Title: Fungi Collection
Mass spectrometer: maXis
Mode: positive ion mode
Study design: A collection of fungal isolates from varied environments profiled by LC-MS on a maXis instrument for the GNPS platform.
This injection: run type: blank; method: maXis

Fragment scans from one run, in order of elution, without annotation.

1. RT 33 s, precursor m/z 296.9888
124.9751 7
138.9560 6
140.9650 13
152.9388 9
156.9719 5
158.9715 13
159.9724 6
161.0024 9
169.9725 7
170.9525 10
176.9848 16
188.9645 12
191.0360 6
192.9853 5
198.9682 5
199.9687 7
200.9620 16
202.9567 7
216.9809 7
218.9742 64
220.9688 15
221.0080 13
234.9911 11
236.9858 100
237.9863 13
238.9767 13
278.9597 7
296.9890 23

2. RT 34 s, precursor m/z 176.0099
87.9347 2
89.9809 1
91.9857 2
97.9255 1
97.9961 44
98.9914 7
99.9905 4
101.0027 5
107.0014 86
107.9964 6
108.9961 5
110.0152 2
116.0074 100
117.0055 9
117.9947 3
118.9473 2
125.0118 15
127.0076 2
137.0025 42
138.0013 9
139.0005 2
139.9842 1
140.0155 2
141.0958 1
146.0081 69
147.0089 12
148.0013 3
156.9804 2

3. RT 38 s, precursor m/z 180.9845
90.9852 6
101.0041 100
101.9886 4
102.0066 10
102.9971 19
106.9814 4
107.9983 5
110.0122 8
111.0019 4
114.9820 6
119.0130 4
123.9896 4
124.9568 5
131.9957 5
132.9892 4
133.0034 8
134.9155 5
140.0105 37
141.0082 17
142.9691 6
143.9921 7
146.9766 3
148.9953 6
159.0044 12
162.9546 6
162.9717 7
180.9844 5

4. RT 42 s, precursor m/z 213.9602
89.9741 2
90.9834 6
97.9947 13
98.9892 2
99.9869 3
101.1090 3
107.0010 42
107.9970 5
108.9917 8
116.0059 64
117.0033 8
117.9983 5
125.0126 15
126.0034 3
126.0213 5
127.8645 3
137.0002 99
137.0455 2
138.0007 19
138.1187 2
146.0070 100
146.0743 3
147.0046 19
147.9935 3
155.0077 2
176.0080 31
177.0057 5

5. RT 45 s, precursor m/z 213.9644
97.9943 13
98.9894 4
107.0004 39
107.9974 4
108.9956 4
116.0049 41
117.0025 4
117.9959 2
118.9420 2
119.9102 2
125.0100 9
136.8305 2
136.9996 67
137.0719 2
138.0018 14
138.9930 2
146.0058 100
147.0063 10
148.0049 4
148.0389 2
155.0160 3
176.0047 34
177.0067 4

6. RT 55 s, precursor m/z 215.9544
90.9859 4
97.9957 15
98.9962 4
99.9910 3
101.0031 4
107.0009 39
108.0030 8
108.9985 7
110.0101 4
116.0055 54
117.0037 8
118.0059 7
119.0031 4
125.0126 19
125.1033 3
126.0137 3
136.9583 3
137.0022 76
138.0010 11
138.9976 6
140.0119 12
141.0089 3
146.0082 100
147.0074 22
148.0056 9
156.9692 4
176.0086 31
177.0092 12

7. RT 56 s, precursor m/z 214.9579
97.9937 18
98.9920 4
99.9839 2
106.9998 50
107.9985 6
108.9949 3
116.0062 69
117.0075 8
119.0768 3
124.9821 2
125.0116 12
136.9046 2
137.0010 88
137.0583 2
138.0010 15
138.0780 2
139.0009 3
140.0181 2
146.0089 100
147.0044 18
148.0037 4
155.0076 2
156.9779 2
157.0018 2
176.0116 20
177.0083 7
177.9999 2
178.0055 2

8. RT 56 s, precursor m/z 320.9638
84.9544 4
100.9944 5
134.9812 9
135.9529 5
147.9494 5
152.9836 4
162.9727 100
163.9731 17
164.9739 4
180.9863 57
181.9872 4
183.9598 3
192.9684 4
198.9578 4
198.9906 5
200.9906 6
201.9759 3
240.9879 38
241.9942 4
242.9860 10
243.9568 4
258.9884 9

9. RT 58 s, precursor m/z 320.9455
162.9733 100
163.9759 8
164.9631 7
165.9650 5
180.9819 35
181.9894 4
182.9776 5
192.9666 5
198.9836 9
199.0025 6
202.9875 6
240.9860 58
241.9864 4
242.9839 12
258.9872 4
263.0015 5

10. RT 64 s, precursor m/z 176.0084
89.9787 3
97.9951 38
98.9918 8
99.9832 2
101.0028 8
107.0006 98
107.9989 15
108.9948 6
114.0648 3
116.0061 100
117.0040 14
117.9936 2
124.9682 2
125.0098 17
126.0137 3
129.9904 5
137.0012 47
138.0009 14
138.9557 6
140.0125 9
146.0072 48
147.0057 9
148.0038 2
155.0139 4

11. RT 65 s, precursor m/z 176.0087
89.9779 2
90.9811 3
97.9955 33
98.9909 4
99.9910 5
101.0040 2
107.0006 63
107.9991 9
108.9944 1
115.9684 3
116.0057 100
116.0640 1
117.0038 6
118.0041 7
125.0127 11
126.0065 2
134.9824 2
136.9292 3
137.0012 80
137.9535 2
137.9984 7
138.9987 4
140.0060 5
145.9492 2
146.0072 99
147.0044 17
148.0013 3
148.1703 2

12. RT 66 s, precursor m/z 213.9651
89.9817 3
97.9961 16
98.9834 3
98.9982 6
99.9913 4
106.9991 38
107.9966 3
108.9917 3
116.0050 49
117.0033 6
125.0114 14
126.0013 5
137.0008 89
138.0004 14
146.0061 100
146.0948 3
147.0051 13
155.0114 6
168.9885 3
176.0096 34
177.0086 12

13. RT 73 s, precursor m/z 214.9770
89.9757 5
90.9847 2
97.9956 18
99.9895 2
106.9996 25
107.9960 3
108.9970 5
116.0054 68
117.0023 5
118.0004 2
125.0140 6
136.9695 2
137.0002 79
137.9987 13
138.9982 7
145.9684 2
146.0067 100
147.0060 15
154.9987 2
176.0060 25
177.0034 4

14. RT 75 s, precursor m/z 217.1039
97.9933 15
98.9909 5
99.9917 5
107.0002 32
107.9949 8
108.9962 5
110.0051 8
116.0054 52
117.0004 13
118.0021 9
125.0092 13
136.9337 8
136.9544 6
137.0001 79
137.9965 22
138.9963 9
140.0074 13
146.0071 100
147.0024 17
148.0036 9
149.9996 5
158.9545 7
159.0008 10
168.9475 4
176.0105 28
177.0042 10
179.0049 4
217.1062 4

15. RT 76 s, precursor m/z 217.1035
97.9954 17
98.9874 14
99.9884 14
107.0006 43
107.9939 6
108.9921 9
109.9938 6
116.0054 58
117.0046 13
118.0030 6
125.0144 13
136.9998 92
137.9968 14
138.9988 8
140.0118 13
140.9925 4
143.9852 6
146.0058 100
147.0045 27
148.0052 19
159.0092 6
176.0058 21
177.0024 8
178.0020 6
201.0067 8

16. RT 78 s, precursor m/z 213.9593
97.9948 12
98.9829 9
99.9812 3
106.9979 32
107.0329 4
107.9968 3
108.9940 6
116.0050 50
118.0045 3
119.9988 4
125.0086 8
125.9972 5
137.0001 70
137.0886 3
137.9958 11
146.0071 100
147.0061 13
155.0090 6
176.0080 39
177.0043 9

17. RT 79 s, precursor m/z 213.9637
90.9795 3
97.9951 18
99.9906 3
106.9997 26
107.9935 10
108.9904 3
116.0066 56
125.0104 11
126.0042 3
137.0006 98
137.0460 5
137.9993 19
138.0584 4
145.9690 3
146.0069 100
147.0065 11
155.0107 3
176.0089 30
176.9946 6

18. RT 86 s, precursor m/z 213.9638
97.9937 15
99.9913 4
106.9964 25
107.9991 4
109.0033 4
116.0058 51
117.0036 11
125.0114 11
126.0087 4
136.9998 61
137.0500 3
137.9966 17
138.9928 3
146.0065 100
147.0072 15
147.0394 5
155.0117 3
174.9746 3
176.0092 28
177.0081 11

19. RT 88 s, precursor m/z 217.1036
90.9799 13
97.9941 21
98.9906 4
99.9880 8
106.9992 26
107.9869 4
108.9970 5
109.9921 5
116.0056 57
117.0026 19
118.0020 6
125.0119 7
125.9756 4
137.0002 68
137.9989 10
138.9943 10
140.0081 20
140.9888 4
146.0061 100
147.0044 22
148.0028 5
157.0064 4
159.0130 7
176.0063 19
177.0053 15
178.0037 6
200.9865 4
217.1011 17

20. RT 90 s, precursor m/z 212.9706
97.9940 13
98.9847 5
99.9882 9
106.9984 37
107.9914 4
116.0047 35
117.0008 5
125.0085 13
136.9996 85
146.0056 100
147.0107 8
176.0065 33

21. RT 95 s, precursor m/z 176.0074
89.9706 3
90.9847 7
97.9938 48
98.9842 13
99.9867 6
101.0032 5
102.9586 3
107.0003 100
107.9978 15
108.9958 8
116.0051 100
117.0043 16
118.0008 8
118.9480 3
125.0091 18
126.0123 3
129.9825 3
134.9774 5
137.0000 64
138.0004 14
138.9995 5
146.0067 56
147.0028 7
148.0018 3
155.0110 5
156.9630 3

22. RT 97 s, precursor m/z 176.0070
64.9709 3
90.9897 5
97.9925 34
98.9923 9
99.9877 4
100.9989 9
106.9996 100
107.9903 5
108.9949 11
116.0053 99
117.0045 16
117.9798 3
118.0007 5
119.0094 3
125.0105 15
126.0057 3
137.0004 94
137.9965 14
138.9487 2
138.9956 4
140.0083 3
146.0062 92
147.0035 16
148.0029 7
155.0118 5
156.9571 2

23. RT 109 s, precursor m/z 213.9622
97.9923 8
99.9894 8
107.0004 38
108.0032 4
116.0041 34
117.0023 7
125.0097 10
136.9147 4
137.0022 63
137.9976 15
138.9955 3
145.9502 3
146.0078 100
147.0023 15
168.9908 4
176.0076 29
177.0019 4

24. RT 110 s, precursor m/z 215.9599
97.9967 6
98.9882 3
99.9925 8
107.0005 42
107.9971 6
108.9907 3
116.0051 38
117.0059 4
117.9904 6
125.0136 5
126.0017 5
127.9994 3
137.0006 46
137.9978 10
138.9947 9
140.0002 5
145.0458 4
146.0065 100
147.0053 19
148.0027 4
176.0086 19
176.9852 3
177.0091 6

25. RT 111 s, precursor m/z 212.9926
97.9965 24
99.9888 5
107.0010 32
108.9987 4
116.0063 80
117.0014 6
119.9220 4
125.0112 15
136.8448 5
137.0018 88
146.0073 100
146.0457 6
147.0022 12
168.9847 4
176.0088 33

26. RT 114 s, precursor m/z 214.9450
90.9844 4
97.9938 23
98.9882 4
99.9894 7
106.9989 30
116.0053 57
117.0038 4
118.9451 4
125.0155 12
137.0000 81
137.0702 4
137.9942 10
146.0072 100
147.0053 18
148.0084 3
148.0466 3
155.0202 4
176.0094 31
177.0034 7
178.0090 7

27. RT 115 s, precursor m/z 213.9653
90.9772 5
97.9945 21
98.9895 4
99.9852 7
107.0004 55
107.9983 8
108.9965 5
116.0057 54
117.0038 4
125.0140 5
137.0006 62
137.9957 14
138.0748 5
146.0063 100
147.0065 24
174.9772 8
176.0091 30
177.0046 6

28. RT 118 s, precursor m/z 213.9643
90.9894 5
97.9961 14
102.9566 5
107.0005 46
116.0056 100
117.0057 5
125.0086 21
136.9063 7
137.0006 95
137.9985 11
146.0081 87
147.0014 19
156.0081 6
171.9976 5
176.0081 33
177.0096 14

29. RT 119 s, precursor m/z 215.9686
88.9650 6
97.9945 16
98.9924 5
99.9921 4
106.9991 36
107.9974 4
108.9952 5
109.9780 6
116.0062 49
118.0011 9
125.0089 13
126.9993 6
134.9788 4
137.0009 89
137.9986 19
138.9908 4
140.0116 7
146.0058 100
147.0087 31
148.0072 14
155.0154 5
158.9994 5
176.0088 31
177.0064 12
177.9932 5

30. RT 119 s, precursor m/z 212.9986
97.9943 20
106.9998 23
107.9886 9
116.0067 28
125.0100 12
137.0014 64
137.9885 8
146.0065 100
176.0083 28
177.0081 8
194.9837 7

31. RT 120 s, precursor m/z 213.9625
90.9816 7
97.9977 40
99.9906 8
106.9990 44
108.9919 11
116.0066 83
125.0106 11
137.0007 78
137.9943 9
146.0069 100
147.0018 12
156.9686 5
176.0068 40
177.0048 11

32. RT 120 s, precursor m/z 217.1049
97.9936 28
98.9910 6
99.9866 14
106.9977 58
107.9998 6
108.9905 7
116.0045 93
117.0088 8
118.0050 12
125.0052 16
136.9996 67
137.9985 13
138.9936 12
140.0076 11
140.9893 19
146.0064 100
147.0021 30
148.0051 6
157.0038 7
159.0130 10
176.0077 12
177.0083 20
178.0047 6

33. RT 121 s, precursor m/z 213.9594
97.9971 17
98.9891 6
99.9885 5
106.9989 42
107.9951 9
116.0059 50
117.0073 5
125.0104 10
137.0003 91
137.9987 7
146.0055 100
147.0060 19
176.0060 35
177.0033 9

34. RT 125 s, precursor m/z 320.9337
134.9797 5
162.9719 100
163.9755 11
164.9699 5
166.9584 4
180.9839 32
181.9862 4
183.9549 5
198.9976 8
222.9607 5
232.9675 6
240.9877 78
241.9811 7
242.9856 12
244.9639 6
259.0040 13
261.0151 5

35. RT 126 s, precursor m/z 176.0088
89.9768 6
97.9941 25
98.9892 3
99.9840 3
100.9860 2
101.0036 7
107.0000 58
107.9971 5
108.9806 3
108.9939 5
110.0032 3
116.0055 100
117.0051 3
118.0006 3
125.0103 13
126.0106 5
134.9747 2
137.0019 47
137.8654 3
137.9984 7
139.0005 3
145.9766 2
146.0060 57
147.0043 18
148.0080 4
155.0149 4
157.9642 3
158.9998 2

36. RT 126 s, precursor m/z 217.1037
90.9850 13
97.9932 24
98.9908 7
99.9869 9
100.9881 8
106.9988 40
108.9955 7
116.0057 38
117.0045 12
122.9756 6
125.0118 15
136.9999 84
137.9970 13
138.9856 11
139.0004 14
140.0172 11
140.9970 21
146.0065 100
147.0064 14
148.0071 10
156.9681 5
157.0231 9
159.0028 8
176.0106 35
176.9979 13
217.1041 44

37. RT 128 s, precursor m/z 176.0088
90.9862 5
97.9947 39
98.9944 3
99.9858 3
101.0047 6
107.0009 74
108.0009 3
108.9992 7
116.0066 100
117.0060 10
118.0028 12
119.9126 3
125.0089 18
125.9914 3
137.0003 68
137.9995 17
138.9941 6
140.0108 6
146.0068 74
147.0055 14
147.9995 7
153.9745 3
155.0101 4
156.9587 4
158.9703 4

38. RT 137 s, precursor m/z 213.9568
97.9945 24
106.9986 10
107.9957 6
116.0032 24
116.9912 5
125.0072 7
134.9841 9
137.0000 79
137.9985 7
146.0069 100
147.0066 14
147.9948 5
176.0069 33

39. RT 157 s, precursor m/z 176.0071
90.9836 6
97.9947 24
98.9841 3
99.9871 3
101.0001 7
106.9988 40
107.9973 11
116.0055 100
117.0036 8
118.0002 3
125.0123 15
126.0095 3
136.9705 3
137.0002 40
137.0305 4
137.9185 3
138.0005 5
138.9842 8
146.0064 73
147.0061 15
155.0135 3
156.9546 4
158.9671 3

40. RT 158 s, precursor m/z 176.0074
97.9942 31
98.9901 16
99.9837 9
106.9994 67
108.0002 17
108.9971 5
116.0060 100
117.0031 11
125.0103 18
137.0008 58
137.9997 25
140.0017 4
142.9569 5
145.9716 4
146.0070 94
146.0660 4
147.0067 9
148.0032 8
156.9575 4

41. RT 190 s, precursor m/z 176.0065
90.9845 2
97.9948 31
98.9842 3
101.0043 3
106.9996 66
107.9978 5
108.9949 3
116.0057 74
117.0030 9
117.9997 5
119.9240 3
125.0087 11
126.0136 3
134.9717 3
136.9986 53
137.9976 10
138.9385 2
139.9979 2
146.0073 100
147.0044 13
147.9840 3
148.0051 5
155.0002 2

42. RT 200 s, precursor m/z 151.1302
108.0120 15
120.0801 11
124.0111 17
125.0171 18
128.9869 16
129.0106 12
134.0964 22
134.9374 11
135.1060 100
136.1045 33
138.0209 15

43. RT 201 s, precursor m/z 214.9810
97.9930 11
98.9853 3
99.9899 4
106.9981 23
107.9929 4
116.0061 54
116.9978 4
117.9995 4
125.0110 11
136.9417 4
137.0004 67
137.9522 4
138.0007 10
138.9929 8
146.0060 100
147.0049 19
148.0004 4
176.0055 20
177.0023 5

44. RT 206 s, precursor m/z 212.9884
97.9942 20
98.9843 9
106.9989 30
108.0001 5
116.0060 71
125.0069 7
129.9862 6
135.0589 5
136.9235 4
137.0005 78
138.0041 5
139.0144 7
146.0065 100
146.9612 5
147.0132 4
155.0186 9
176.0076 21

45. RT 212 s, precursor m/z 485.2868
279.2058 32
293.2291 36
319.2406 33
337.2446 55
412.2950 64
413.2672 100
430.2881 89
466.3009 98
470.2841 71
476.2811 34
476.7710 34

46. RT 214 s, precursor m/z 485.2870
213.1779 29
227.1544 37
412.2783 100
413.2589 59
414.2635 32
430.2461 47
430.2995 54
435.8980 38
466.3184 54
470.2532 87
485.2810 52

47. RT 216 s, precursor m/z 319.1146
134.9820 3
147.9459 4
152.9887 4
162.9732 100
163.9758 5
164.9685 12
180.9826 36
181.0566 5
181.9882 6
182.9704 4
182.9895 9
198.9975 11
240.9879 77
241.1493 4
241.9953 6
242.9555 7
242.9810 17
258.9999 6
319.1114 3

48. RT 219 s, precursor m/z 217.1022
92.9966 6
97.9938 11
98.9949 4
107.0021 10
107.9957 4
116.0055 27
117.0043 17
118.0068 8
125.0083 9
137.0007 36
137.9963 17
140.0130 12
140.9950 13
143.9739 7
146.0077 100
147.0039 16
159.0000 8
176.0092 20
177.0102 9
177.9918 4
201.0020 4

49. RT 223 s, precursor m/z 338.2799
101.9501 9
142.0897 5
155.1386 9
164.9393 5
166.1363 13
179.9609 11
180.9045 5
180.9623 11
181.9390 5
197.9727 9
199.9758 9
212.9530 5
215.9864 11
226.1512 19
257.9708 19
258.9708 5
259.9617 8
275.9963 8
276.9575 5
296.8933 9
338.2778 100

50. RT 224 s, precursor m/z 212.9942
97.9954 10
107.0030 35
116.0073 47
117.0068 6
125.0144 6
137.0012 51
138.0009 5
146.0081 100
146.9976 5
176.0089 23

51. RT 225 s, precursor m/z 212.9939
89.9723 7
97.9966 11
107.0011 21
108.9941 7
116.0076 45
125.0107 5
136.9990 100
137.0393 6
138.0093 7
146.0060 86
146.9916 10
167.0660 5
176.0090 23
